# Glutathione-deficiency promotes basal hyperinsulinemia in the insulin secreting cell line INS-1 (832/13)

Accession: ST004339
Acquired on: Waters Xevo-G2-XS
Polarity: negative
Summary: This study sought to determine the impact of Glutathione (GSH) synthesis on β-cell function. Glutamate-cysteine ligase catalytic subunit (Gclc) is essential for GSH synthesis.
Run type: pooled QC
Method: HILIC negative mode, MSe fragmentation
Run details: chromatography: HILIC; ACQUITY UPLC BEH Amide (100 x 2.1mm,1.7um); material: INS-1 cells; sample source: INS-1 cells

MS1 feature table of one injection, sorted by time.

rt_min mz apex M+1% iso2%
7.55 117.019 3.6e3 - -
7.55 328.023 3.6e3 - -
7.55 127.050 3.6e3 - -
7.55 686.107 3.2e3 - -
7.55 389.128 2.7e3 - -
7.57 318.093 1.7e4 - -
7.57 435.053 5.7e3 - -
7.57 1195.079 5.6e3 130 -
7.59 304.077 6.3e4 10 -
7.59 338.065 1.4e4 - -
7.59 594.087 7.8e3 - -
7.59 796.716 3.5e3 - -
7.59 948.908 3.3e3 92 -
7.60 191.269 5.4e4 - -
7.60 129.018 1.7e4 - -
7.60 337.037 1.2e4 - -
7.60 130.997 7.3e3 - -
7.60 87.007 6.3e3 - -
7.60 147.028 6.0e3 - -
7.60 508.112 5.0e3 29 -
7.60 550.096 3.6e3 - -
7.60 85.029 3.5e3 - -
7.60 494.094 3.2e3 - -
7.60 336.044 2.6e3 - -
7.60 480.117 2.5e3 - -
7.62 294.992 3.5e4 16 -
7.62 581.131 1.0e4 - -
7.62 296.983 9.6e3 10 -
7.62 665.296 8.1e3 - -
7.62 507.125 5.4e3 - -
7.64 403.358 3.5e4 - -
7.64 441.032 3.1e4 15 -
7.64 152.984 2.7e4 - -
7.64 511.072 1.7e4 - -
7.64 586.100 1.3e4 - -
7.64 423.021 7.5e3 - -
7.64 308.977 7.4e3 - -
7.64 292.995 4.3e3 - -
7.64 692.183 3.9e3 - -
7.64 217.005 3.6e3 - -
7.64 522.952 3.4e3 - -
7.66 384.985 2.3e4 - -
7.66 518.979 1.8e4 14 -
7.66 668.077 8.9e3 - -
7.66 707.823 6.3e3 77 -
7.66 462.960 4.3e3 - -
7.66 596.056 4.2e3 - -
7.66 348.105 4.1e3 - -
7.67 620.054 3.6e4 - -
7.67 518.984 1.6e4 15 -
7.67 609.082 7.1e3 - -
7.67 372.970 6.4e3 19 -
7.67 346.971 3.5e3 - -
7.67 659.149 2.5e3 - -
7.69 1008.481 2.0e4 97 -
7.69 340.020 1.0e4 24 -
7.69 1059.521 9.0e3 - -
7.69 728.176 8.5e3 38 -
7.69 577.011 4.8e3 - -
7.69 567.109 4.8e3 - -
7.69 456.134 3.6e3 - -
7.69 470.151 3.1e3 - -
7.69 374.847 3.1e3 - -
7.69 178.842 2.8e3 - -
7.71 604.068 3.8e4 - -
7.71 913.917 1.5e4 97 -
7.71 417.017 9.6e3 - -
7.71 629.141 8.8e3 - -
7.71 762.366 7.3e3 - -
7.71 254.914 6.7e3 - -
7.71 491.095 6.5e3 - -
7.71 294.879 6.5e3 - -
7.71 296.870 6.4e3 - -
7.71 375.114 6.3e3 - -
7.71 415.110 5.9e3 - -
7.71 312.890 5.6e3 - -
7.71 468.085 5.3e3 - -
7.71 314.879 5.2e3 - -
7.71 607.082 5.0e3 - -
7.71 566.117 3.2e3 - -
7.72 234.914 2.6e4 - -
7.72 563.120 1.6e4 - -
7.72 236.904 1.5e4 - -
7.72 401.013 1.4e4 - -
7.72 642.140 8.0e3 - -
7.72 439.095 7.6e3 - -
7.72 463.174 7.6e3 - -
7.72 527.117 7.5e3 - -
7.72 1023.988 6.8e3 - -
7.72 693.149 5.6e3 - -
7.72 585.118 3.9e3 - -
7.72 328.017 2.9e3 - -
7.74 489.992 1.8e4 - -
7.74 494.160 1.2e4 - -
7.74 405.124 4.4e3 - -
7.74 455.188 3.9e3 - -
7.74 1039.485 2.5e3 - -
7.76 304.061 3.6e4 - -
7.76 480.085 3.4e4 21 -
7.76 447.060 2.8e4 - -
7.76 306.077 1.9e4 - -
7.76 338.048 1.3e4 - -
7.76 587.132 1.0e4 - -
7.76 453.073 8.6e3 - -
7.76 513.073 5.6e3 - -
7.76 362.046 4.1e3 - -
7.76 989.281 3.1e3 - -
7.76 524.169 2.9e3 - -
7.78 612.109 5.8e4 21 -
7.78 639.553 2.0e4 - -
7.78 415.991 1.4e4 - -
7.78 418.003 6.9e3 - -
7.78 1026.160 6.4e3 - -
7.78 608.095 4.0e3 - -
7.79 158.924 3.6e4 - -
7.79 218.945 3.6e4 - -
7.79 176.934 3.1e4 - -
7.79 830.399 2.0e4 - -
7.79 383.929 1.9e4 - -
7.79 382.943 1.8e4 - -
7.79 325.184 1.6e4 24 -
7.79 292.946 1.4e4 - -
7.79 311.168 1.1e4 - -
7.79 341.918 1.1e4 - -
7.79 148.963 8.8e3 - -
7.79 392.902 8.7e3 - -
7.79 559.905 6.4e3 - -
7.79 297.151 4.3e3 - -
7.79 187.006 4.2e3 - -
7.79 509.951 3.3e3 - -
7.79 343.059 2.4e3 - -
7.81 547.943 6.6e4 - -
7.81 516.971 5.6e4 22 -
7.81 263.475 5.3e4 - -
7.81 487.976 4.6e4 - -
7.81 565.953 4.3e4 15 -
7.81 1012.986 4.2e4 24 -
7.81 201.025 3.6e4 18 16
7.81 606.074 3.1e4 20 -
7.81 1034.962 3.1e4 30 -
7.81 517.472 1.7e4 70 -
7.81 426.230 1.7e4 - -
7.81 134.046 1.6e4 - -
7.81 625.936 1.5e4 21 -
7.81 264.473 9.6e3 - -
7.81 347.108 9.0e3 - -
7.81 549.950 8.4e3 - -
7.81 1056.941 7.5e3 - -
7.81 573.965 7.4e3 - -
7.81 578.018 7.4e3 - -
7.81 312.464 6.9e3 - -
7.81 543.941 6.7e3 - -
7.81 583.961 5.8e3 - -
7.81 346.054 4.7e3 - -
7.81 278.869 4.6e3 - -
7.81 265.146 4.3e3 - -
7.81 231.976 4.0e3 - -
7.81 513.973 3.9e3 - -
7.81 311.469 3.8e3 - -
7.81 609.958 3.6e3 - -
7.81 528.459 3.4e3 - -
7.83 1084.874 6.3e4 193 -
7.83 386.928 1.4e4 - -
7.83 788.850 1.2e4 84 -
7.83 384.982 1.1e4 - -
7.83 217.004 1.0e4 - -
7.83 416.964 9.8e3 - -
7.84 273.002 2.0e4 - -
7.84 553.090 1.7e4 - -
7.84 1044.506 1.6e4 - -
7.84 1044.839 1.3e4 - -
7.86 444.941 6.8e4 - -
7.86 196.059 6.4e4 - -
7.86 884.083 4.5e4 - -
7.86 1138.890 3.9e4 189 -
7.86 156.077 2.1e4 - -
7.86 884.420 1.8e4 - -
7.86 380.027 1.5e4 - -
7.86 702.073 1.1e4 - -
7.86 362.018 1.1e4 - -
7.86 179.123 6.1e3 - -
7.86 198.040 5.4e3 - -
7.86 136.098 3.4e3 - -
7.86 510.151 2.4e3 - -
7.88 757.684 5.4e4 128 -
7.88 446.941 4.5e4 - -
7.88 449.944 3.7e4 - -
7.88 327.051 2.6e4 - -
7.88 338.047 2.0e4 - -
7.88 1073.007 1.8e4 117 -
7.88 854.420 1.7e4 - -
7.88 172.060 1.6e4 - -
7.88 272.089 9.8e3 - -
7.88 255.107 6.1e3 - -
7.88 305.058 4.9e3 - -
7.88 293.061 3.1e3 - -
7.90 467.089 8.5e3 - -
7.90 259.024 5.5e3 - -
7.91 1154.033 2.2e4 124 -
7.91 494.971 9.1e3 - -
